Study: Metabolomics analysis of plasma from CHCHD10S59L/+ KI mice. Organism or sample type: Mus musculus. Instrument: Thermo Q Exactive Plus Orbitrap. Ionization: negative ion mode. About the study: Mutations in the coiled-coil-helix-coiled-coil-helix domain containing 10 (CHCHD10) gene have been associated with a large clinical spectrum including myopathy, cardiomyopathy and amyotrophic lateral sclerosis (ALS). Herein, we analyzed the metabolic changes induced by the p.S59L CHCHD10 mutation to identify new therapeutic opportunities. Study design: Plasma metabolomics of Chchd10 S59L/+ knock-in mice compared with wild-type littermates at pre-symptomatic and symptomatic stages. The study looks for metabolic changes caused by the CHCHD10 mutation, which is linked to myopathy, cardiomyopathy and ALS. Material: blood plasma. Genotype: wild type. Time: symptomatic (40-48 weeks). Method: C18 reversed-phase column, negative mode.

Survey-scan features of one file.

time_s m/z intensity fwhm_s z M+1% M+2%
147 124.006 1.6e5 56 - - -
147 213.887 6.6e5 59 - - -
147 98.963 5.8e5 43 - - -
148 237.888 2.1e5 49 - - -
148 97.958 5.5e5 42 - - -
148 145.050 4.1e5 4 - - -
148 205.071 3.3e5 5 - - -
148 61.987 2.7e5 18 - - -
148 291.866 2.4e5 49 - - -
149 119.034 4.9e5 50 - - -
149 118.926 3.2e5 1 - - -
149 164.947 2.7e5 48 - - -
149 96.934 1.6e5 6 - - -
150 247.839 6.1e5 37 - - -
150 145.050 4.9e5 4 - - -
150 118.926 3.5e5 3 - - -
150 169.882 1.8e5 49 - - -
150 239.887 2.3e5 44 - - -
151 390.108 2.1e5 11 1 16 -
151 204.892 2.8e5 46 - - -
152 114.933 5.3e5 2 - - -
152 292.141 6.8e5 12 1 17 -
152 180.912 2.7e5 48 - - -
153 130.086 5.3e5 12 - - -
153 159.029 1.9e5 17 - - -
154 99.925 4.2e5 3 - - -
154 202.108 2.3e5 11 - - -
154 227.067 5.2e5 5 1 12 -
155 273.073 3.7e5 5 - - -
155 61.987 2.6e5 7 - - -
156 226.918 2.2e5 59 - - -
156 260.024 1.7e5 8 - - -
156 118.926 3.3e5 3 - - -
157 61.987 2.9e5 2 - - -
160 99.925 4.4e5 2 - - -
160 99.925 4.4e5 4 - - -
161 115.039 2.8e5 6 - - -
161 156.894 1.5e5 246 - - -
162 118.926 3.0e5 3 - - -
163 103.039 5.8e5 3 - - -
163 61.987 2.5e5 7 - - -
164 173.045 4.3e5 5 1 8 -
165 99.925 4.4e5 2 - - -
166 115.039 4.4e5 11 - - -
166 118.926 3.0e5 1 - - -
167 99.925 4.4e5 3 - - -
167 61.987 2.4e5 5 - - -
168 118.926 2.9e5 3 - - -
170 99.925 4.3e5 2 - - -
170 173.008 4.8e5 11 1 9 -
170 129.018 3.1e5 14 - - -
170 96.949 2.3e5 6 - - -
171 147.065 5.1e5 5 - - -
171 118.926 2.9e5 4 - - -
171 164.947 1.8e5 15 - - -
172 99.925 4.4e5 5 - - -
173 61.987 2.4e5 7 - - -
175 118.926 2.9e5 1 - - -
177 131.034 1.1e6 6 - - -
179 61.987 2.5e5 2 - - -
180 99.925 4.5e5 6 - - -
182 118.926 2.8e5 7 - - -
182 205.071 3.3e5 5 - - -
182 236.930 1.7e5 3 - - -
184 118.926 2.7e5 2 - - -
186 61.987 2.4e5 6 - - -
187 118.926 2.8e5 3 - - -
188 61.987 2.3e5 1 - - -
190 61.987 2.1e5 2 - - -
191 118.926 2.6e5 2 - - -
192 118.926 2.8e5 5 - - -
197 118.926 2.7e5 1 - - -
198 163.941 2.6e5 282 - - -
198 118.926 2.9e5 4 - - -
200 196.910 1.6e5 9 - - -
202 143.034 1.7e5 63 - - -
203 113.925 2.3e5 73 - - -
203 99.925 5.0e5 28 - - -
203 294.030 1.8e5 6 - - -
204 308.995 6.7e5 6 1 7 -
204 232.059 3.6e5 5 1 12 -
204 355.000 1.8e5 5 1 16 -
205 205.062 1.6e5 5 - - -
205 370.128 2.8e5 6 1 19 -
206 118.926 2.4e5 2 - - -
207 147.065 4.1e5 5 1 9 -
209 118.926 2.6e5 2 - - -
213 118.926 2.5e5 6 - - -
215 113.023 2.1e5 10 - - -
215 205.936 2.1e5 311 - - -
217 118.926 2.6e5 2 - - -
217 99.925 4.4e5 18 - - -
218 118.926 2.5e5 3 - - -
222 257.914 1.5e5 260 - - -
223 118.926 2.6e5 5 - - -
226 118.926 2.7e5 4 - - -
227 387.115 2.9e5 1 - - -
227 414.097 5.2e5 6 1 19 36
228 188.092 1.8e5 6 1 11 -
229 245.114 2.8e5 6 1 15 -
230 198.936 8.8e5 267 - - -
230 233.931 3.0e5 379 - - -
232 113.023 4.0e5 11 - - -
232 118.926 2.6e5 4 - - -
233 118.926 2.4e5 2 - - -
234 179.936 2.6e5 356 - - -
234 117.055 2.3e5 2 1 8 -
235 146.960 1.6e5 78 - - -
236 170.941 1.7e5 208 - - -
236 117.055 2.9e5 2 - - -
237 118.926 2.6e5 2 - - -
247 142.050 1.5e5 11 - - -
249 118.926 2.3e5 3 - - -
251 118.926 2.4e5 2 - - -
253 118.926 2.5e5 2 - - -
255 118.926 2.4e5 3 - - -
258 118.926 2.5e5 3 - - -
262 123.901 1.5e5 210 - - -
263 118.926 2.5e5 11 - - -
266 308.099 2.2e5 336 - - -
269 144.066 7.7e5 6 1 7 -
272 118.926 2.5e5 1 - - -
272 173.045 1.6e5 5 - - -
274 283.069 7.9e5 4 1 10 -
276 118.926 2.7e5 4 - - -
280 118.926 2.6e5 5 - - -
282 118.926 2.5e5 2 - - -
283 118.926 2.4e5 2 - - -
284 285.910 2.2e5 283 - - -
284 175.061 2.0e5 5 - - -
284 155.034 1.6e5 12 - - -
285 215.868 7.4e5 291 - - -
286 118.926 2.7e5 4 - - -
286 111.044 1.5e5 15 - - -
287 113.925 2.2e5 16 - - -
288 113.925 2.1e5 1 - - -
290 118.926 2.5e5 9 - - -
292 117.055 4.5e5 3 1 6 -
293 113.925 2.2e5 10 - - -
293 159.065 3.8e5 7 1 9 -
294 235.082 3.5e5 4 1 9 -
295 309.110 3.7e5 3 1 17 -
296 174.828 3.3e5 292 - - -
297 90.026 1.5e5 216 - - -
300 113.925 2.2e5 3 - - -
301 118.926 2.7e5 3 - - -
301 326.125 7.3e5 5 1 18 -
302 164.071 3.1e5 5 - - -
302 236.093 1.8e5 5 1 22 -
303 113.925 2.7e5 5 - - -
304 118.926 2.6e5 2 - - -
307 340.104 3.0e5 3 1 26 -
307 146.938 2.3e5 374 - - -
309 118.926 2.6e5 2 - - -
309 365.948 1.8e5 3 - - -
310 287.089 8.9e5 3 1 16 4
310 277.060 2.6e5 3 - - -
310 289.051 1.6e5 3 - - -
311 118.926 2.5e5 1 - - -
313 118.926 2.7e5 4 - - -
317 348.006 5.6e5 3 1 12 -
317 394.011 2.5e5 4 1 18 -
317 271.071 1.1e6 3 1 12 -
317 113.925 2.9e5 11 - - -
317 287.044 1.8e5 4 - - -
317 118.926 2.7e5 2 - - -
317 333.041 2.4e5 3 1 15 -
318 61.987 2.9e5 133 - - -
318 249.063 2.0e5 3 1 14 -
319 118.926 2.7e5 2 - - -
320 194.045 1.0e6 4 1 11 -
321 118.926 2.7e5 3 - - -
321 204.981 2.1e5 5 - - -
325 301.057 2.9e5 3 1 15 -
325 118.926 2.8e5 4 - - -
326 102.956 5.7e5 1 - - -
326 92.927 4.0e5 1 - - -
326 215.033 3.4e5 1 - - -
326 94.924 2.9e5 1 - - -
326 185.042 2.1e5 6 - - -
326 213.004 2.1e5 5 - - -
326 146.053 2.0e5 35 - - -
327 118.926 2.8e5 2 - - -
327 261.979 2.6e5 11 - - -
328 118.926 2.6e5 1 - - -
330 118.926 2.9e5 3 - - -
330 117.018 2.1e5 1 - - -
332 146.053 2.3e5 4 - - -
333 102.956 5.7e5 1 - - -
333 92.927 3.2e5 1 - - -
333 215.033 2.6e5 1 - - -
333 128.959 1.9e5 345 - - -
334 428.112 5.1e5 3 1 22 31
334 118.926 2.8e5 5 - - -
335 117.018 2.4e5 62 - - -
336 125.023 3.6e5 5 1 7 -
337 61.987 2.8e5 13 - - -
337 118.926 2.9e5 2 - - -
338 195.077 3.3e5 4 1 12 -
339 113.925 3.1e5 7 - - -
